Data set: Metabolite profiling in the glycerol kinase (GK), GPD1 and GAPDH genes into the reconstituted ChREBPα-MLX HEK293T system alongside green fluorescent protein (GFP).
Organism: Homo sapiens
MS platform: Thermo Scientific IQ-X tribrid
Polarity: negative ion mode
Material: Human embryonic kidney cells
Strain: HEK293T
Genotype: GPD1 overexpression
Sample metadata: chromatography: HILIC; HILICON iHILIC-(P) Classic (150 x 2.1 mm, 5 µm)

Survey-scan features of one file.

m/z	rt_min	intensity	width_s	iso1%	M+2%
454.571	8.88	6.2e4	9	39	-
214.036	8.88	5.6e4	9	-	-
174.041	8.91	9.7e4	26	-	-
145.062	8.91	9.6e4	20	5	-
241.012	8.91	4.7e4	8	-	-
356.993	8.91	4.2e4	6	-	-
341.019	8.91	2.5e4	9	-	-
476.047	8.91	2.4e4	8	-	-
348.087	8.91	2.2e4	9	-	-
910.150	8.91	2.0e4	8	25	-
382.550	8.91	1.7e4	8	-	-
236.988	8.91	1.5e4	11	-	-
259.016	8.93	1.2e5	11	9	9
481.085	8.93	9.4e4	8	14	12
243.042	8.93	9.2e4	9	8	-
449.152	8.93	6.6e4	8	20	-
147.030	8.93	5.5e4	14	-	-
179.020	8.93	5.4e4	8	-	-
86.025	8.93	5.1e4	8	-	-
465.109	8.93	3.9e4	6	-	-
144.066	8.93	3.7e4	17	-	-
443.127	8.93	2.6e4	6	-	-
128.040	8.93	2.5e4	11	-	-
104.035	8.93	2.4e4	63	-	-
171.041	8.93	1.5e4	8	-	-
258.038	8.93	1.4e4	14	-	-
308.099	8.96	9.9e4	8	-	-
188.056	8.96	4.7e4	8	-	-
535.037	8.96	4.6e4	9	14	-
391.058	8.96	3.6e4	8	-	-
168.997	8.96	2.0e4	9	-	-
445.053	8.96	2.0e4	8	-	-
358.125	8.96	1.4e4	11	-	-
221.050	8.98	5.0e4	11	-	-
270.038	8.98	3.3e4	9	-	-
478.096	8.98	2.9e4	6	-	-
274.141	8.98	2.1e4	11	-	-
476.074	8.98	2.1e4	8	-	-
255.478	8.98	1.5e4	8	-	-
241.059	9.01	1.8e5	9	5	-
